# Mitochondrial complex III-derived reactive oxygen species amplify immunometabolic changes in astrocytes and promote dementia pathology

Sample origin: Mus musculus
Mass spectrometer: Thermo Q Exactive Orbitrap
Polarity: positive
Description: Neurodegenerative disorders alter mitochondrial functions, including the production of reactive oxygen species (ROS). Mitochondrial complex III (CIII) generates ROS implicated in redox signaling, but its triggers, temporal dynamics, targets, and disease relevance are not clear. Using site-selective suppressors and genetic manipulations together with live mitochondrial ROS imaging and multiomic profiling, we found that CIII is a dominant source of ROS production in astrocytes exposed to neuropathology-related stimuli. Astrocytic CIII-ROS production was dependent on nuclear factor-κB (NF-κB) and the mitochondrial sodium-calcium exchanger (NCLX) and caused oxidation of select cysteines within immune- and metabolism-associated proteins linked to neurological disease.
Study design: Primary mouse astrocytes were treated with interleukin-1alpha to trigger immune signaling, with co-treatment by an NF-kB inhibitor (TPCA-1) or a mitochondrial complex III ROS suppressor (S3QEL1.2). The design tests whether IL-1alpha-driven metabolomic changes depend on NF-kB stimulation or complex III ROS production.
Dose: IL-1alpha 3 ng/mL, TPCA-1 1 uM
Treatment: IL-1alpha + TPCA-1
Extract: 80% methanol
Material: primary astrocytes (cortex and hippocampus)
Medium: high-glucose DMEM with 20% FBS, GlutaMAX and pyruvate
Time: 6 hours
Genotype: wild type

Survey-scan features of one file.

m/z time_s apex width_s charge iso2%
83.060 31 2.9e6 22 - -
83.060 46 2.8e6 26 - -
144.982 48 4.6e5 79 - -
81.045 58 1.4e6 12 - -
83.060 83 2.8e6 23 - -
83.060 90 2.7e6 4 - -
83.060 94 2.8e6 7 - -
81.045 95 1.4e6 16 - -
553.389 102 9.4e5 9 1 3
589.460 103 2.7e6 11 1 6
680.479 103 8.9e5 9 1 11
663.452 103 6.9e5 10 1 -
564.428 103 6.6e5 10 1 -
531.407 104 1.4e7 10 1 4
391.283 104 4.8e6 11 1 4
830.566 105 6.6e5 12 1 -
149.023 105 5.4e5 11 1 -
776.556 105 4.6e5 14 1 -
808.583 107 1.4e7 12 1 -
782.567 107 1.2e7 13 1 24
810.598 107 9.4e6 13 1 19
806.567 107 4.4e6 12 1 -
786.599 107 4.1e6 13 1 -
834.598 107 2.4e6 12 1 -
780.552 107 2.2e6 13 1 -
836.613 107 2.0e6 13 1 -
730.537 107 2.0e6 13 1 -
832.583 107 1.7e6 12 1 -
766.536 107 1.4e6 14 1 -
750.541 107 1.4e6 14 1 -
766.573 107 1.1e6 11 1 -
794.604 107 1.1e6 13 1 29
794.566 107 9.9e5 14 1 -
84.508 107 8.6e5 7 - -
792.551 107 8.4e5 14 1 -
764.521 107 8.2e5 13 1 -
756.552 107 7.8e5 14 1 -
752.556 107 7.7e5 17 1 25
792.588 107 7.7e5 12 1 -
796.582 107 6.8e5 14 1 -
804.551 107 6.3e5 13 1 -
754.536 107 6.1e5 16 1 -
774.542 107 6.0e5 12 1 -
748.526 107 5.9e5 14 1 -
89.841 107 5.7e5 12 - -
774.598 107 5.5e5 14 1 -
86.951 107 5.2e5 11 - -
858.598 107 4.6e5 11 1 -
725.529 107 4.4e5 13 1 -
772.584 107 4.4e5 12 1 -
760.583 108 2.0e7 14 1 12
732.552 108 9.8e6 13 1 -
758.568 108 5.0e6 12 1 -
706.537 108 2.2e6 14 1 11
788.614 108 1.8e6 17 - -
768.551 108 1.7e6 16 1 23
746.568 108 1.0e6 16 1 -
790.535 108 7.8e5 12 1 -
768.588 108 6.8e5 13 1 19
74.096 108 6.7e5 27 - -
740.521 108 4.8e5 17 1 -
778.572 108 4.3e5 14 1 -
704.522 109 7.3e5 14 1 -
720.552 109 6.2e5 16 1 -
744.552 109 4.4e5 14 1 -
84.508 110 7.9e5 8 - -
724.526 110 7.6e5 17 - -
836.544 110 4.6e5 17 1 -
838.558 110 4.4e5 17 1 -
734.567 111 5.4e6 18 1 -
789.618 111 8.6e5 16 1 -
432.237 111 7.4e5 13 1 -
718.537 111 6.9e5 16 1 -
473.264 111 5.7e5 16 1 -
904.588 111 5.7e5 18 - -
731.605 113 7.9e5 20 1 13
415.211 113 6.2e5 16 1 -
703.573 114 2.9e6 17 1 11
414.284 114 1.5e6 17 1 -
701.558 114 7.0e5 17 1 -
83.060 115 5.9e6 32 - -
397.258 115 4.9e5 17 1 -
341.195 116 6.3e5 18 1 -
163.133 126 2.7e6 285 - -
426.357 127 1.5e6 23 1 -
524.370 128 2.9e6 23 1 5
523.358 128 7.7e5 23 - -
544.339 128 7.2e5 22 1 -
564.358 129 4.8e5 16 1 -
520.333 131 6.3e5 15 1 -
522.355 132 2.4e6 23 - -
400.341 132 1.4e6 22 1 4
476.306 132 6.4e5 12 1 -
480.344 132 4.5e5 23 1 -
398.326 133 9.0e5 21 1 -
83.060 134 5.7e6 17 - -
432.280 134 5.3e5 12 1 -
496.339 136 5.4e6 22 1 5
494.323 136 7.5e5 23 - -
388.253 136 4.5e5 12 1 -
372.310 137 5.0e5 19 1 -
300.289 143 4.4e5 26 - -
83.060 148 5.6e6 19 - -
239.148 151 5.5e5 10 1 -
114.091 157 1.4e6 101 1 -
83.060 159 4.7e6 5 - -
195.122 159 1.5e6 10 1 -
81.045 172 1.5e6 77 - -
267.145 173 1.1e6 11 1 -
244.190 174 1.1e6 7 1 -
151.096 174 1.0e6 5 1 -
226.180 174 6.5e5 7 1 -
83.060 178 4.5e6 11 - -
79.021 181 1.5e6 4 - -
98.071 182 4.3e5 67 - -
81.045 183 1.4e6 7 - -
81.017 185 8.9e5 4 - -
79.021 187 3.2e7 8 - -
79.021 195 7.0e7 10 1 6
120.048 195 4.0e6 26 1 5
157.035 195 6.4e5 17 1 11
80.020 196 6.5e5 22 - -
79.021 198 7.3e7 12 1 5
123.055 204 1.6e7 17 1 -
79.021 205 5.7e7 13 - -
81.045 213 1.4e6 15 - -
81.045 225 1.4e6 9 - -
83.060 226 3.4e6 7 - -
83.060 236 3.8e6 13 - -
79.021 240 6.4e6 26 - -
170.081 246 1.2e7 9 - -
83.060 249 4.3e6 41 - -
171.084 250 1.2e6 19 1 -
152.070 250 1.1e6 19 1 -
81.045 253 1.5e6 16 - -
95.060 254 5.4e5 221 - -
79.021 264 2.8e6 9 - -
355.063 269 1.2e6 20 1 4
246.169 271 2.3e6 25 1 1
247.166 274 6.9e5 193 - -
83.060 282 3.5e6 5 - -
98.071 282 4.8e5 94 - -
124.087 283 8.1e5 156 - -
130.159 286 2.7e6 23 1 -
83.060 289 3.3e6 7 - -
79.021 299 1.6e6 8 - -
232.154 309 3.7e6 17 1 1
83.060 310 3.8e6 19 - -
81.045 310 1.4e6 48 - -
83.060 326 3.7e6 12 - -
136.062 328 2.3e6 16 1 -
83.060 329 3.6e6 4 - -
165.051 333 4.8e6 56 - -
210.133 340 8.9e5 16 1 -
83.060 341 3.8e6 12 - -
172.119 342 1.4e6 9 1 -
114.066 344 2.9e7 14 1 -
83.060 344 3.5e6 9 - -
227.125 344 2.1e6 11 1 -
136.048 344 1.5e6 14 1 -
115.069 347 1.3e6 5 - -
83.060 350 3.6e6 8 - -
124.087 353 6.5e5 187 - -
146.117 355 1.5e6 20 1 -
218.138 358 9.7e6 14 1 1
83.060 358 4.4e6 18 - -
206.027 358 5.7e5 91 1 15
247.003 358 4.9e5 87 - -
81.045 359 1.4e6 50 - -
216.170 359 4.8e5 14 1 -
158.117 361 3.8e6 14 1 -
189.073 370 1.6e6 14 1 1
137.046 379 3.7e6 17 1 -
159.027 379 1.2e6 16 1 -
225.083 383 5.2e5 18 - -
184.056 384 8.9e5 20 - -
225.033 384 4.3e5 17 1 13
203.062 386 5.3e5 12 1 14
165.051 393 8.2e6 64 - -
114.066 393 8.4e5 5 - -
83.060 395 4.7e6 9 - -
144.102 395 1.4e6 13 1 -
262.164 398 1.3e6 14 1 -
311.084 398 4.6e5 19 1 14
166.080 400 7.8e5 10 - -
83.060 401 5.1e6 15 - -
207.112 401 1.9e6 12 1 -
289.102 401 1.4e6 16 1 16
118.065 401 9.7e5 9 1 5
144.080 401 6.2e5 14 1 -
105.042 401 4.5e5 340 - -
413.155 401 4.4e5 12 1 14
166.086 402 1.0e8 14 1 -
120.081 402 2.6e7 14 1 -
518.213 402 9.3e5 10 1 13
190.086 402 6.2e5 14 1 -
103.054 402 5.8e5 9 1 -
540.195 402 4.6e5 11 1 18
210.050 403 8.4e5 17 1 -
149.059 403 4.5e5 14 1 -
